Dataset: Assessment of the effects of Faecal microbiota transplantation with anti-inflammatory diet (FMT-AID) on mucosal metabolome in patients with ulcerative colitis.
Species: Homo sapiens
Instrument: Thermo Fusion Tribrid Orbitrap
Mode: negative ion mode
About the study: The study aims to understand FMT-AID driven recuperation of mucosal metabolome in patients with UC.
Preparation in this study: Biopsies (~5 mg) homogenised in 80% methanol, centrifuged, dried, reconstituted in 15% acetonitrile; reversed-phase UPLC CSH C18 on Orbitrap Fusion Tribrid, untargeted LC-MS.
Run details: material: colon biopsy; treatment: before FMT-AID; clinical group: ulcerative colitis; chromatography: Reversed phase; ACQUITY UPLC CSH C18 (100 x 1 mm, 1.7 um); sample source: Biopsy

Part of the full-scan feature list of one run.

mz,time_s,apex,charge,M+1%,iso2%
290.9455,76,5.3e4,-,-,-
250.0394,76,5.2e4,-,-,-
89.0287,76,5.1e4,-,-,-
653.1416,76,4.9e4,-,-,-
762.0623,76,4.8e4,-,-,-
201.0171,76,4.6e4,-,-,-
506.1229,76,4.5e4,-,-,-
330.8713,76,3.9e4,-,-,-
217.8834,76,3.5e4,-,-,-
288.8395,76,3.1e4,-,-,-
198.9178,78,2.6e5,-,-,-
426.0364,78,2.6e5,1,12,-
215.8865,78,1.9e5,-,-,-
542.0110,78,1.7e5,-,-,-
524.0136,78,1.5e5,-,-,-
406.0028,78,1.4e5,-,-,-
476.0758,78,1.3e5,-,-,-
697.9863,78,1.3e5,-,-,-
536.0971,78,1.0e5,-,-,-
96.9715,78,8.6e4,-,-,-
307.0753,78,8.5e4,-,-,-
305.0329,78,8.1e4,-,-,-
363.9749,78,7.7e4,-,-,-
498.1048,78,7.3e4,-,-,-
252.9056,78,7.3e4,-,-,-
345.9640,78,6.8e4,-,-,-
289.0377,78,6.7e4,-,-,-
383.8096,78,5.8e4,-,-,-
607.1348,78,4.6e4,-,-,-
283.8353,78,4.1e4,-,-,-
190.9518,78,3.8e4,-,-,-
503.9800,78,3.8e4,-,-,-
148.9801,78,3.6e4,-,-,-
554.9432,78,2.7e4,-,-,-
197.8023,80,1.8e5,-,-,-
358.9486,80,1.6e5,-,-,-
319.8120,80,1.4e5,-,-,-
286.8439,80,7.6e4,-,-,-
338.0672,80,7.4e4,-,-,-
134.8915,80,4.8e4,-,-,-
596.1184,80,3.2e4,-,-,-
294.9995,82,1.1e5,-,-,-
150.8895,82,4.7e4,-,-,-
347.0330,82,4.5e4,-,-,-
316.8545,82,3.9e4,-,-,-
365.8174,82,3.7e4,-,-,-
378.9718,82,3.0e4,-,-,-
225.8289,82,2.2e4,-,-,-
427.0517,83,1.8e5,-,-,-
378.9822,83,1.7e5,-,-,-
328.0593,83,1.5e5,-,-,-
362.9759,83,1.4e5,-,-,-
298.9111,83,9.7e4,-,-,-
359.0490,83,9.0e4,-,-,-
474.1062,83,7.5e4,-,-,-
606.0882,83,7.3e4,-,-,-
288.9503,83,4.7e4,-,-,-
136.9175,83,4.3e4,-,-,-
170.8481,83,3.9e4,-,-,-
301.0439,83,3.7e4,-,-,-
525.0289,83,3.5e4,-,-,-
280.9936,83,2.7e4,-,-,-
221.8346,85,2.5e5,-,-,-
223.8317,85,1.4e5,-,-,-
264.9893,85,1.3e5,-,-,-
164.8386,85,1.1e5,-,-,-
377.0595,85,1.1e5,-,-,-
286.9806,85,8.3e4,-,-,-
197.0321,85,7.7e4,-,-,-
397.0409,85,6.5e4,-,-,-
259.0310,85,6.3e4,-,-,-
224.8430,85,5.9e4,-,-,-
168.0182,85,5.7e4,-,-,-
421.0064,85,5.6e4,-,-,-
459.0685,85,5.2e4,-,-,-
328.9379,85,5.2e4,-,-,-
348.9715,85,5.0e4,-,-,-
274.8876,85,4.0e4,-,-,-
421.8620,85,3.9e4,-,-,-
419.8649,85,3.9e4,-,-,-
266.9894,85,3.3e4,-,-,-
214.8843,85,3.2e4,-,-,-
170.9022,85,3.2e4,-,-,-
206.8703,85,3.2e4,-,-,-
143.9704,85,2.9e4,-,-,-
333.8960,85,2.2e4,-,-,-
138.9802,85,2.0e4,-,-,-
320.8930,85,1.9e4,-,-,-
156.9253,87,2.3e5,-,-,-
316.9817,87,2.2e5,-,-,-
341.0052,87,2.2e5,-,-,-
195.8059,87,2.1e5,-,-,-
266.9469,87,1.7e5,-,-,-
335.0502,87,1.4e5,-,-,-
188.8662,87,9.7e4,-,-,-
337.0200,87,6.5e4,-,-,-
216.9193,87,5.4e4,-,-,-
202.9978,87,5.2e4,-,-,-
303.8171,87,5.0e4,-,-,-
514.0855,87,5.0e4,-,-,-
346.1262,87,3.5e4,-,-,-
383.8881,87,3.3e4,-,-,-
460.9643,87,3.2e4,-,-,-
208.8669,87,3.1e4,-,-,-
305.8139,87,2.9e4,-,-,-
468.0783,87,2.2e4,-,-,-
180.9000,89,2.6e5,-,-,-
200.9331,89,1.7e5,-,-,-
152.9959,89,1.6e5,-,-,-
249.0554,89,1.3e5,-,-,-
199.7985,89,1.3e5,-,-,-
224.9800,89,9.8e4,-,-,-
367.0668,89,7.5e4,-,-,-
268.9165,89,7.1e4,-,-,-
249.0035,89,6.7e4,-,-,-
318.9788,89,6.5e4,-,-,-
466.0156,89,5.2e4,-,-,-
310.9945,89,5.1e4,-,-,-
362.9870,89,4.6e4,-,-,-
250.9732,89,4.5e4,-,-,-
226.9771,89,3.8e4,-,-,-
399.9752,89,3.3e4,-,-,-
450.0356,89,3.0e4,-,-,-
190.8617,89,2.7e4,-,-,-
236.8876,89,2.5e4,-,-,-
138.9332,90,2.0e5,-,-,-
243.0279,90,1.7e5,-,-,-
217.0134,90,1.6e5,-,-,-
199.8002,90,1.4e5,-,-,-
233.0083,90,1.1e5,-,-,-
118.9484,90,8.7e4,-,-,-
272.0006,90,7.9e4,-,-,-
286.9712,90,6.6e4,-,-,-
162.9566,90,6.3e4,-,-,-
382.0322,90,5.8e4,-,-,-
226.9497,90,5.6e4,-,-,-
217.0829,90,5.5e4,-,-,-
432.0922,90,4.5e4,-,-,-
184.9388,90,4.2e4,-,-,-
312.9495,90,4.2e4,-,-,-
182.9228,90,4.0e4,-,-,-
318.9972,90,3.5e4,-,-,-
516.0551,90,2.2e4,-,-,-
136.0281,92,2.6e5,-,-,-
386.0869,92,2.1e5,1,17,35
234.9567,92,2.0e5,-,-,-
428.0387,92,1.3e5,-,-,-
92.0254,92,1.3e5,-,-,-
294.0296,92,1.0e5,-,-,-
608.1518,92,7.8e4,1,29,-
254.1168,92,7.0e4,-,-,-
140.9303,92,6.3e4,-,-,-
181.0367,92,5.9e4,-,-,-
358.0085,92,5.7e4,-,-,-
114.0197,92,5.0e4,-,-,-
295.8734,92,4.7e4,-,-,-
151.0262,92,4.4e4,-,-,-
172.8712,92,4.1e4,-,-,-
247.0242,92,4.0e4,-,-,-
192.9901,92,3.8e4,-,-,-
172.0048,92,3.4e4,-,-,-
197.7928,92,3.4e4,-,-,-
281.0201,92,3.3e4,-,-,-
303.0023,92,3.1e4,-,-,-
181.9002,92,3.0e4,-,-,-
290.0889,92,2.7e4,-,-,-
348.9261,92,2.6e4,-,-,-
334.8827,92,2.5e4,-,-,-
197.8237,92,2.5e4,-,-,-
230.9442,92,2.5e4,-,-,-
296.9544,92,2.3e4,-,-,-
258.8927,92,1.9e4,-,-,-
195.8062,94,2.4e5,-,-,-
195.8200,94,7.0e4,-,-,-
135.0350,94,6.8e4,-,-,-
96.9221,94,6.7e4,-,-,-
144.8696,94,6.5e4,-,-,-
146.8668,94,6.4e4,-,-,-
298.9635,94,5.9e4,-,-,-
297.8703,94,5.7e4,-,-,-
161.8423,94,5.1e4,-,-,-
347.0537,94,5.0e4,-,-,-
290.9199,94,4.8e4,-,-,-
108.9019,94,4.4e4,-,-,-
135.0360,94,4.3e4,-,-,-
506.8983,94,4.2e4,-,-,-
252.9461,94,4.0e4,-,-,-
210.9106,94,3.9e4,-,-,-
198.6353,94,3.9e4,-,-,-
146.9619,94,3.5e4,-,-,-
195.7980,94,3.3e4,-,-,-
196.6269,94,3.2e4,-,-,-
271.8274,94,3.2e4,-,-,-
405.0114,94,3.0e4,-,-,-
450.0207,94,2.9e4,-,-,-
458.0493,94,2.5e4,-,-,-
170.9410,94,2.3e4,-,-,-
199.7907,94,2.2e4,-,-,-
164.8363,96,2.5e5,-,-,-
286.9258,96,1.6e5,-,-,-
